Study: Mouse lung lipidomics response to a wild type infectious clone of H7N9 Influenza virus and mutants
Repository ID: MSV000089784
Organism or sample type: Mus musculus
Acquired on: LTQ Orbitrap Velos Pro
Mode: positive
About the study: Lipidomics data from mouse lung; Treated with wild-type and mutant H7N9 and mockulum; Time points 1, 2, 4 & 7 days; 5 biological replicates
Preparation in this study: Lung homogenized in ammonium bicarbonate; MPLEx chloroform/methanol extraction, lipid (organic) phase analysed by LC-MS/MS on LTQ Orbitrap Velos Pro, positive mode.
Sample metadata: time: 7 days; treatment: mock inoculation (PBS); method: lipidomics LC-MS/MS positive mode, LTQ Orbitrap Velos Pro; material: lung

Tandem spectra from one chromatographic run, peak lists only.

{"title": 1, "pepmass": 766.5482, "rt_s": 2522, "peaks": [[549.4865, 100], [184.0730, 50], [625.5150, 12], [313.2734, 7], [341.3036, 7], [311.2583, 7], [95.0858, 3]]}

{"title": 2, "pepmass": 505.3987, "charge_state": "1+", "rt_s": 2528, "peaks": [[460.3333, 100], [487.3752, 42], [283.0424, 41], [417.0451, 41], [488.8308, 17], [400.9561, 16], [351.2090, 11], [323.2123, 10], [283.9846, 10], [300.8582, 10], [447.2861, 9], [330.2874, 9], [412.1625, 9], [442.2284, 9], [415.0785, 9], [281.0276, 9], [417.7209, 8], [382.1216, 8], [347.1597, 8], [153.0807, 7], [393.4691, 7], [459.6847, 6], [282.0717, 6], [249.1963, 6], [308.1147, 5], [213.0306, 5], [326.1193, 5], [486.5665, 5]]}

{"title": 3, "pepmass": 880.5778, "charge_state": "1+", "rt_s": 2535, "peaks": [[575.5097, 100], [793.5902, 81], [784.5812, 75], [623.5553, 23], [862.6627, 22], [695.6157, 18], [779.5498, 13], [822.7819, 11], [794.5641, 8], [621.5842, 7], [258.0804, 7], [821.3601, 6], [576.3075, 6], [820.6168, 6], [835.5674, 6], [283.0056, 5], [624.2747, 5], [863.8027, 5], [786.5596, 5], [817.5958, 5], [598.2379, 5], [607.4801, 4], [845.7126, 4], [574.6666, 4], [599.5159, 4], [795.5814, 4], [853.4619, 3], [791.9114, 3]]}

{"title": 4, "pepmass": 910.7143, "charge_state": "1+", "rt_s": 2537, "peaks": [[791.5940, 100], [650.5522, 36], [893.6848, 23], [892.7867, 19], [725.7219, 19], [593.4523, 17], [803.5190, 17], [875.4136, 16], [825.5674, 15], [792.4941, 15], [628.9193, 14], [793.8055, 14], [850.7036, 14], [823.4978, 13], [847.1493, 13], [848.0148, 11], [804.9829, 11], [649.7014, 11], [637.8680, 10], [579.4874, 9], [851.7070, 8], [789.4739, 8], [283.0395, 8], [433.2458, 8], [848.6357, 8], [852.6530, 8], [711.9099, 7], [648.6139, 7]]}

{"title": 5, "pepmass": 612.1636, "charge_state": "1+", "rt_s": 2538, "peaks": [[299.0615, 100], [285.0093, 81], [355.0692, 80], [281.0508, 74], [223.0638, 59], [225.0426, 54], [287.0068, 40], [149.0447, 39], [221.0837, 33], [357.0672, 29], [402.9841, 20], [286.0090, 18], [301.0591, 18], [283.0496, 15], [239.0944, 13], [346.9744, 12], [356.0692, 11], [266.9988, 11], [420.9945, 9], [167.0547, 8], [151.0418, 8], [222.0830, 7], [207.0312, 7], [268.9973, 7], [282.0501, 6], [400.9901, 6], [300.0650, 5], [268.9749, 5]]}

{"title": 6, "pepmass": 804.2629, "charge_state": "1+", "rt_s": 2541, "peaks": [[184.0730, 100], [355.0693, 35], [359.0287, 15], [299.0630, 12], [341.0165, 11], [281.0504, 8], [285.0087, 7], [447.3324, 7], [149.0456, 6], [222.9994, 6], [124.1532, 5], [450.7566, 5], [542.8277, 5], [436.9598, 4], [138.9420, 4], [458.7778, 4], [100.0960, 4], [349.7748, 4]]}

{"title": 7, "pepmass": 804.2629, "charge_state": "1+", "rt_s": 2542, "peaks": [[503.1835, 100], [741.2162, 72], [429.0981, 67], [371.0882, 56], [445.2122, 56], [281.0454, 45], [355.0774, 43], [519.1594, 27], [341.0305, 16], [297.1066, 15], [619.6104, 14], [740.3226, 10], [786.6050, 9], [267.0088, 8], [389.1498, 7], [785.7554, 7], [418.3991, 6], [745.5543, 6], [223.0215, 5], [725.1262, 5], [523.2338, 5], [419.3002, 5], [502.5333, 4], [605.6569, 4], [206.9980, 4], [184.1222, 3], [524.3199, 3], [386.3745, 3]]}

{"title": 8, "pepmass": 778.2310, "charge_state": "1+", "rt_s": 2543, "peaks": [[743.0342, 100], [505.2253, 27], [431.1061, 13], [371.0921, 11], [373.0812, 11], [447.1073, 11], [503.1069, 10], [429.1036, 9], [504.1801, 9], [281.0734, 9], [372.1053, 8], [355.0618, 7], [521.2376, 7], [283.0381, 6], [357.1073, 6], [297.1331, 6], [445.1405, 6], [446.1470, 5], [430.1047, 5], [184.0195, 5], [741.2025, 4], [356.0623, 4], [282.1112, 3], [760.6620, 3]]}

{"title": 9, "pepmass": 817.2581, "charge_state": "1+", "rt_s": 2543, "peaks": [[184.0730, 100], [198.9738, 22], [185.0765, 12], [195.0031, 12], [601.5108, 10], [314.2777, 9], [313.2741, 8], [251.7599, 5], [255.7260, 5], [709.0817, 5], [665.9951, 5], [149.0743, 4], [134.9361, 4], [786.9230, 4], [784.9565, 4], [547.1349, 4], [594.2827, 4], [349.9815, 4]]}

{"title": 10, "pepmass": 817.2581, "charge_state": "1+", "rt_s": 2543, "peaks": [[600.5267, 100], [601.5198, 46], [599.5330, 21], [633.5616, 15], [184.0413, 4], [645.5544, 3]]}

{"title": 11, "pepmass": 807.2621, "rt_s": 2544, "peaks": [[744.0692, 100], [506.1278, 58], [505.1632, 33], [184.0436, 30], [373.1341, 26], [448.1797, 25], [372.1008, 25], [504.2049, 24], [432.0964, 23], [430.1060, 23], [447.1566, 22], [282.0361, 21], [431.0685, 18], [446.0948, 16], [522.0894, 16], [283.0669, 16], [281.0272, 16], [665.6569, 16], [356.1283, 14], [355.1179, 14], [520.7002, 13], [357.1183, 13], [371.1378, 12], [374.2081, 12], [429.2368, 11], [666.5519, 11], [789.5640, 11], [445.2122, 10]]}

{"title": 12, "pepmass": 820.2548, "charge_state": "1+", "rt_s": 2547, "peaks": [[647.5289, 100], [648.4993, 54], [625.6134, 27], [194.9618, 16], [635.6816, 11], [802.6499, 9], [601.5135, 9], [602.7800, 8], [626.6628, 8], [575.5309, 7], [183.9836, 6], [760.5408, 6], [665.3427, 5], [649.4138, 5], [600.6244, 4], [634.5909, 4], [801.6180, 4], [576.6344, 4], [721.6895, 3], [650.0387, 3], [655.3762, 3], [519.4204, 3]]}

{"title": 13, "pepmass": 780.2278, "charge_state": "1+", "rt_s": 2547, "peaks": [[745.0947, 100], [507.1960, 19], [373.1139, 14], [505.1344, 13], [506.2005, 13], [431.0729, 11], [447.1335, 10], [357.0993, 9], [762.5621, 8], [449.2168, 7], [521.2535, 7], [184.0198, 7], [283.0525, 6], [355.1464, 6], [639.4592, 6], [433.1237, 5], [372.1185, 5], [721.5894, 5], [299.0250, 5], [728.9113, 5], [504.2935, 4], [430.2095, 4], [432.1336, 4], [523.1636, 4], [371.1562, 4], [281.0179, 4], [743.4463, 3], [392.2300, 3]]}

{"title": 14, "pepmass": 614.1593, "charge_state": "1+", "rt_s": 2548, "peaks": [[597.0770, 100], [299.1041, 15], [297.0524, 10], [283.0999, 9], [281.0206, 9], [357.0868, 9], [373.1351, 7], [595.8890, 7], [298.1730, 6], [355.1892, 5], [371.1821, 4], [301.0459, 3], [356.1520, 3], [282.0440, 3], [375.1576, 3]]}

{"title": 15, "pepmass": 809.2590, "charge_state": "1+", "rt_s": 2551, "peaks": [[746.1794, 100], [624.5024, 93], [623.5344, 92], [183.9724, 71], [506.0764, 70], [508.1475, 56], [507.1487, 51], [432.1422, 44], [745.4297, 39], [373.0703, 38], [505.0907, 35], [374.1591, 35], [282.9931, 31], [448.1318, 28], [790.4327, 28], [447.0830, 28], [749.6804, 28], [433.0903, 27], [637.5505, 26], [431.0803, 24], [434.0354, 22], [358.1036, 22], [449.0433, 21], [357.1071, 20], [375.0378, 20], [372.0758, 18], [523.2565, 16], [450.0992, 16]]}

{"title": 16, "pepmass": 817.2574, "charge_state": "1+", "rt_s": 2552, "peaks": [[600.5542, 100], [599.5508, 76], [632.5793, 13], [219.1987, 10], [631.7697, 9], [184.0257, 7], [744.5447, 6], [313.3653, 3]]}

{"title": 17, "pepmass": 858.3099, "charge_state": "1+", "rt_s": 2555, "peaks": [[673.6398, 100], [771.5197, 56], [840.6177, 17], [770.4600, 14], [282.9248, 10], [672.8400, 10], [651.6379, 8], [798.4783, 7], [598.5621, 6], [615.6318, 5], [822.5426, 5], [839.6199, 5], [760.6487, 4], [691.5691, 4], [828.5635, 4], [207.9018, 4], [184.0709, 4]]}

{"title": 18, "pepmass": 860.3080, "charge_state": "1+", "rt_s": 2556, "peaks": [[675.6011, 100], [773.6166, 52], [842.6885, 39], [802.7432, 35], [653.6671, 19], [208.0487, 19], [674.8611, 16], [600.5626, 14], [802.0715, 14], [772.6007, 13], [762.6328, 12], [841.6907, 9], [599.6052, 8], [676.3381, 7], [677.3694, 7], [843.6974, 6], [761.6506, 5], [824.6857, 5], [184.1237, 5], [441.2407, 5], [431.3792, 5], [638.6630, 4], [414.3435, 4], [822.2400, 4], [575.5389, 4], [816.6676, 4], [615.5327, 4], [810.5566, 4]]}

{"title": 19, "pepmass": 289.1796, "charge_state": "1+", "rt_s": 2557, "peaks": [[271.2517, 100], [272.2158, 26], [231.1782, 16], [244.1250, 16], [106.1362, 15], [187.0649, 9], [227.1322, 9], [200.1914, 8], [245.2582, 7], [114.1487, 7], [178.1338, 6], [186.0537, 5], [219.2193, 5], [177.1455, 5], [191.1376, 4], [273.0372, 4], [124.9977, 4], [230.2645, 4], [201.2420, 3], [161.2031, 3], [205.2633, 3]]}

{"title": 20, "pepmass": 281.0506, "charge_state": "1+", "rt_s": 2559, "peaks": [[263.2081, 100], [221.2249, 23], [245.2036, 22], [239.2350, 16], [265.2159, 14], [264.2083, 12], [253.2143, 9], [223.1687, 7], [123.0588, 5], [165.0516, 5], [169.0853, 4], [225.1956, 4], [211.0415, 4], [249.2863, 3], [153.1223, 3]]}

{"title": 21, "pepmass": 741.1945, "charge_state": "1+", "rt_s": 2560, "peaks": [[600.4465, 100], [723.6041, 95], [681.5111, 92], [643.6570, 70], [696.5258, 61], [722.6787, 51], [682.7804, 44], [599.4390, 37], [611.5077, 34], [683.6069, 33], [665.6738, 30], [705.4902, 28], [724.5599, 27], [459.2736, 24], [667.3573, 22], [417.2769, 21], [408.8873, 16], [575.5651, 16], [468.5347, 15], [395.2906, 14], [660.6908, 13], [524.5746, 12], [494.6667, 12], [369.1591, 12], [181.0566, 12], [285.1690, 12], [648.6250, 12], [163.9367, 11]]}

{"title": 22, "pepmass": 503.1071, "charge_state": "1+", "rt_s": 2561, "peaks": [[149.0447, 100], [299.0615, 72], [281.0508, 61], [344.9758, 45], [415.0359, 27], [167.0551, 19], [221.0840, 18], [359.0279, 15], [326.9654, 14], [341.0178, 13], [147.0654, 8], [239.0940, 7]]}

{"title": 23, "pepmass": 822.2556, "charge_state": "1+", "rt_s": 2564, "peaks": [[575.5671, 100], [804.6226, 70], [649.6131, 49], [183.9788, 35], [637.6497, 34], [222.0275, 18], [766.5342, 16], [648.5994, 15], [623.6068, 14], [803.8175, 12], [681.6593, 11], [627.6410, 11], [604.4293, 11], [576.6423, 10], [763.6648, 8], [483.3625, 7], [626.4899, 7], [650.5550, 7], [373.1571, 6], [764.5887, 6], [536.2229, 6], [355.1436, 6], [746.6587, 6], [748.6625, 6], [584.3586, 5], [786.0707, 5], [720.5914, 5], [459.2496, 5]]}

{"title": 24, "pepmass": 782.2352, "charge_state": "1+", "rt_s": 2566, "peaks": [[184.0015, 100], [747.1326, 55], [764.6583, 21], [723.6722, 20], [641.6171, 18], [564.3842, 18]]}

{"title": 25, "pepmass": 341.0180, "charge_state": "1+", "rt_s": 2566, "peaks": [[341.0176, 100], [324.9865, 37]]}

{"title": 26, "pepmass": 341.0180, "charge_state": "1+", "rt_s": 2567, "peaks": [[324.9377, 100], [323.2483, 22], [322.2296, 15], [325.9423, 14], [281.2473, 9], [295.2379, 8], [267.2129, 8], [285.2298, 6], [123.0756, 4], [165.1829, 3], [81.0784, 3]]}

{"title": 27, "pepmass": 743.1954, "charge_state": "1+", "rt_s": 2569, "peaks": [[602.4880, 100], [725.6107, 71], [571.5452, 49], [383.2170, 43], [683.6027, 39], [382.3067, 31], [601.5165, 28], [195.0566, 26], [184.0656, 20], [685.5292, 18], [698.4373, 17], [525.3016, 17], [524.3561, 16], [697.5939, 16], [549.6527, 15], [724.5585, 14], [649.7090, 13], [439.4764, 12], [281.0207, 11], [613.4624, 10], [713.3473, 9], [600.6238, 9], [558.3557, 9], [643.6869, 9], [431.4601, 9], [684.5513, 9], [645.6550, 8], [706.7294, 8]]}

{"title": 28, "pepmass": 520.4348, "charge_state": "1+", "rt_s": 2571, "peaks": [[504.1762, 100], [475.3041, 82], [502.2885, 73], [503.2814, 67], [457.2078, 37], [281.0269, 35], [282.0989, 31], [447.4703, 21], [446.8376, 20], [430.1199, 20], [511.9109, 17], [225.1672, 16], [155.1563, 15], [485.3321, 12], [460.5250, 11], [169.0625, 11], [478.2885, 11], [458.5342, 10], [273.3029, 10], [390.2461, 10], [476.2420, 10], [332.1232, 10], [505.9408, 10], [423.0142, 9], [474.4024, 8], [398.2444, 8], [399.3078, 8], [416.1366, 8]]}

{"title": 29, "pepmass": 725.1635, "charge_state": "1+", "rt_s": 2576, "peaks": [[666.5278, 100], [627.5944, 34], [707.6388, 24], [665.6150, 23], [706.7006, 23], [584.5127, 16], [364.4004, 16], [184.0284, 11], [365.2591, 9], [599.4785, 8], [708.4172, 7], [664.9146, 7], [679.5144, 7], [595.4119, 7], [607.5096, 7], [361.2563, 6], [383.1370, 6], [542.6846, 6], [689.6083, 6], [662.4697, 6], [626.4218, 5], [441.4359, 5], [605.5439, 5], [667.4569, 5], [680.4968, 4], [465.3527, 4], [552.5588, 4], [469.3748, 4]]}

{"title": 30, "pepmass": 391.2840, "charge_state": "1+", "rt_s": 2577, "peaks": [[148.9526, 100], [279.1443, 94], [113.0586, 34], [261.0993, 25], [166.9702, 20], [373.3373, 7]]}

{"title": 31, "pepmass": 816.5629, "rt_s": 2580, "peaks": [[631.6465, 100], [599.5198, 73], [798.6268, 9], [698.4738, 7], [757.7150, 7], [760.7063, 6], [675.7156, 6], [632.6119, 6], [693.5531, 5], [184.0836, 4], [630.5496, 4], [621.3455, 4], [663.3691, 4], [799.8999, 3], [787.2261, 3], [400.9838, 3], [445.3532, 3], [782.5598, 3], [594.3552, 3]]}

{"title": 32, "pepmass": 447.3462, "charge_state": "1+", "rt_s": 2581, "peaks": [[289.0560, 100], [141.0475, 59], [85.1080, 14], [307.1768, 14], [99.0856, 12], [148.9276, 4]]}

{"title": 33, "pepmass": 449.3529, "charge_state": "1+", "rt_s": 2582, "peaks": [[291.1039, 100], [290.1375, 83], [141.0255, 64], [142.0573, 56], [289.1428, 37], [309.2271, 17], [143.1373, 16], [308.2297, 13], [100.0454, 11], [148.9686, 4], [431.3701, 4], [307.2662, 4], [433.1564, 3]]}

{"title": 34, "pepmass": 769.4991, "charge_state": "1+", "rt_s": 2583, "peaks": [[597.5142, 100], [194.9413, 38], [575.5355, 35], [615.5479, 4], [628.5659, 4]]}

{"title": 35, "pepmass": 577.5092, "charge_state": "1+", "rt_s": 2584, "peaks": [[321.2441, 100], [265.2618, 87], [264.2566, 85], [320.3129, 78], [240.1735, 66], [559.5693, 65], [319.2913, 56], [503.5513, 54], [263.2379, 46], [560.4868, 39], [239.2371, 30], [521.5988, 25], [135.1379, 24], [221.1889, 22], [149.1920, 22], [176.1792, 21], [163.1383, 19], [162.1672, 17], [123.0630, 16], [241.2673, 16], [245.2737, 16], [315.3206, 16], [568.9333, 16], [267.3192, 15], [501.4033, 15], [148.0758, 15], [246.3000, 14], [177.2294, 14]]}

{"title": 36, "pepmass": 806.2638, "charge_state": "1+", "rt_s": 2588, "peaks": [[505.1062, 100], [743.1832, 95], [431.0596, 50], [280.9910, 38], [371.0352, 37], [503.0942, 35], [373.0725, 33], [447.0699, 32], [504.1458, 29], [357.0186, 28], [429.1217, 27], [355.0435, 24], [521.1151, 23], [282.9588, 21], [742.4585, 20], [430.0646, 20], [372.1319, 20], [446.1846, 20], [445.2182, 19], [281.9828, 19], [356.1034, 15], [297.0835, 9], [267.0526, 9], [519.1495, 8], [299.1318, 8], [520.1519, 7], [223.0291, 7], [341.0871, 7]]}

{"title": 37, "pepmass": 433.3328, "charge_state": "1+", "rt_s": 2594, "peaks": [[275.0729, 100], [289.0520, 99], [141.0352, 61], [127.0429, 52], [320.9047, 41], [293.1136, 29], [322.8968, 28], [85.1040, 28], [148.9698, 25], [307.1489, 23], [99.0795, 16], [344.9948, 13], [415.3029, 13], [416.1855, 6], [318.9370, 6], [433.3272, 5], [210.9562, 5], [342.9676, 5], [321.9209, 5], [344.0607, 4], [370.1774, 4], [208.9451, 3], [167.0591, 3]]}

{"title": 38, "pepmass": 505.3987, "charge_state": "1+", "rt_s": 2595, "peaks": [[460.4232, 100], [487.5004, 99], [283.1124, 65], [417.1624, 63], [281.0606, 53], [282.3307, 27], [459.5231, 18], [489.2043, 17], [488.4044, 16], [416.2997, 13], [496.9383, 12], [234.9867, 12], [365.2548, 10], [116.9939, 9], [355.0759, 9], [443.0473, 8], [341.1558, 8], [327.4004, 8], [415.0359, 8], [418.0472, 8], [445.4195, 7], [420.2950, 7], [150.9466, 6], [398.9855, 6], [411.2697, 6], [490.1102, 5], [245.1681, 5], [279.2473, 5]]}

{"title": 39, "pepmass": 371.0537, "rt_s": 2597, "peaks": [[195.0358, 100], [116.9680, 15], [329.0071, 11], [310.9966, 10], [268.9494, 8], [371.0543, 6], [355.0694, 5], [353.0432, 4], [285.0094, 4]]}

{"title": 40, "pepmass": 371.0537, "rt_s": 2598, "peaks": [[355.0304, 100], [328.9479, 62], [259.0953, 20], [352.9923, 16], [194.9622, 15], [294.9225, 8], [241.0875, 6], [310.9988, 6], [129.0047, 5], [146.9520, 5], [283.0883, 4]]}

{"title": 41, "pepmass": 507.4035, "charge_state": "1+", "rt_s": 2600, "peaks": [[462.3284, 100], [489.3653, 14], [461.3302, 14], [155.1403, 7]]}

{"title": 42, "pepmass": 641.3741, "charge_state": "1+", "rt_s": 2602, "peaks": [[593.2189, 100], [194.9514, 67], [371.1968, 51], [624.5403, 39], [355.1374, 34], [625.5452, 30], [597.4529, 29], [196.0046, 22], [607.3409, 21], [445.1822, 19], [579.5205, 16], [582.5023, 14], [223.1590, 13], [283.2045, 13], [584.3510, 10], [341.3136, 10], [585.8458, 7], [563.9410, 6], [566.5103, 5], [610.5930, 5], [623.5701, 5], [375.3727, 5], [537.5045, 5], [545.4915, 5], [380.2363, 5], [415.3408, 5], [365.2661, 5], [565.3734, 5]]}

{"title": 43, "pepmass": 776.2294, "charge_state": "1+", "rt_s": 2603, "peaks": [[741.1304, 100], [503.1544, 45], [371.1033, 30], [445.1078, 24], [429.0503, 23], [355.0805, 20], [281.0606, 18], [519.1549, 14], [297.1124, 8], [389.1555, 5], [741.8610, 3], [340.9910, 3]]}

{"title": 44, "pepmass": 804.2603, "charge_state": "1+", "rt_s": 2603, "peaks": [[503.1467, 100], [741.2185, 74], [371.0999, 63], [429.1003, 61], [281.0170, 48], [355.0153, 39], [445.2314, 36], [297.1180, 18], [519.1368, 18], [340.9872, 15], [267.0486, 12], [619.6823, 10], [740.1478, 6], [389.1699, 5], [223.0791, 4], [786.6252, 4], [725.2258, 4], [745.4943, 4], [207.1101, 4], [785.7401, 3]]}

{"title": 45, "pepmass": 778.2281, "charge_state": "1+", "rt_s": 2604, "peaks": [[743.1882, 100], [505.1302, 34], [742.5110, 23], [431.0908, 18], [503.2100, 16], [373.0659, 12], [504.1345, 11], [371.1791, 10], [521.1258, 9], [299.0676, 9], [355.0722, 9], [447.1321, 8], [280.9938, 8], [428.9960, 7], [519.1360, 7], [446.0896, 7], [445.2325, 6], [430.0629, 6], [282.9944, 6], [372.2119, 5], [637.5167, 4], [356.1873, 4], [184.0241, 4], [357.1503, 4], [741.1735, 3]]}

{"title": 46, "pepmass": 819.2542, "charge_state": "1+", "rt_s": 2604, "peaks": [[575.5145, 100], [647.5906, 77], [602.5596, 56], [601.5405, 47], [634.7069, 20], [633.6188, 9], [625.6471, 7], [774.5599, 6], [184.1031, 5], [801.6241, 5], [194.9769, 4], [648.4258, 4], [576.5930, 4], [665.6761, 4], [646.7829, 3]]}

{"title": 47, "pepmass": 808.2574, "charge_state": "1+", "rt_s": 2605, "peaks": [[623.5441, 100], [745.2584, 19], [184.0218, 17], [790.6951, 9], [505.1564, 9], [507.2672, 8], [283.0431, 8], [749.6254, 7], [431.2030, 7], [789.8041, 7], [372.1746, 6], [622.5851, 6], [667.6833, 6], [506.3126, 6], [744.6003, 5], [373.1477, 5], [433.1274, 4], [357.1258, 4], [447.2354, 4], [750.6399, 4], [281.1245, 4], [521.2225, 4], [720.6121, 4], [371.0555, 3], [432.1647, 3], [185.1147, 3]]}

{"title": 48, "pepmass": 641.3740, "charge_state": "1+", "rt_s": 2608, "peaks": [[194.9755, 100], [623.4403, 17], [456.3673, 13], [341.2791, 11], [624.4161, 8], [583.4666, 7], [578.4966, 7], [581.2684, 5], [505.4632, 5], [560.5509, 5], [595.9328, 4], [599.1769, 4], [393.3011, 4], [575.5298, 3], [596.6178, 3], [432.1340, 3]]}

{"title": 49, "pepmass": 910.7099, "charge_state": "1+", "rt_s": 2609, "peaks": [[791.5262, 100], [650.5695, 97], [823.8035, 62], [725.5977, 58], [892.5812, 55], [910.7103, 50], [893.5930, 39], [283.1374, 27], [649.7405, 25], [850.3494, 21], [728.8804, 18], [852.6390, 18], [357.1198, 18], [628.7701, 17], [851.5677, 17], [651.8022, 16], [826.5942, 15], [812.5741, 15], [265.0758, 13], [636.5891, 13], [831.7520, 13], [825.6810, 13], [792.7147, 12], [824.7384, 12], [874.5785, 12], [587.6984, 11], [286.0228, 11], [793.4528, 11]]}

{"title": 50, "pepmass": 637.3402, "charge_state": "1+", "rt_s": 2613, "peaks": [[431.2093, 100], [375.1429, 40], [353.1983, 23], [581.3100, 18], [297.1099, 14], [367.2354, 9], [285.1233, 6], [229.0760, 6], [432.1826, 6], [311.1580, 4], [417.1813, 4], [337.2140, 4], [215.1028, 4], [385.2356, 3]]}

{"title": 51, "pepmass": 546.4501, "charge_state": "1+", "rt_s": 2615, "peaks": [[447.3063, 100], [529.3757, 13], [528.3717, 11], [546.4462, 6], [501.3961, 4], [483.2354, 4]]}
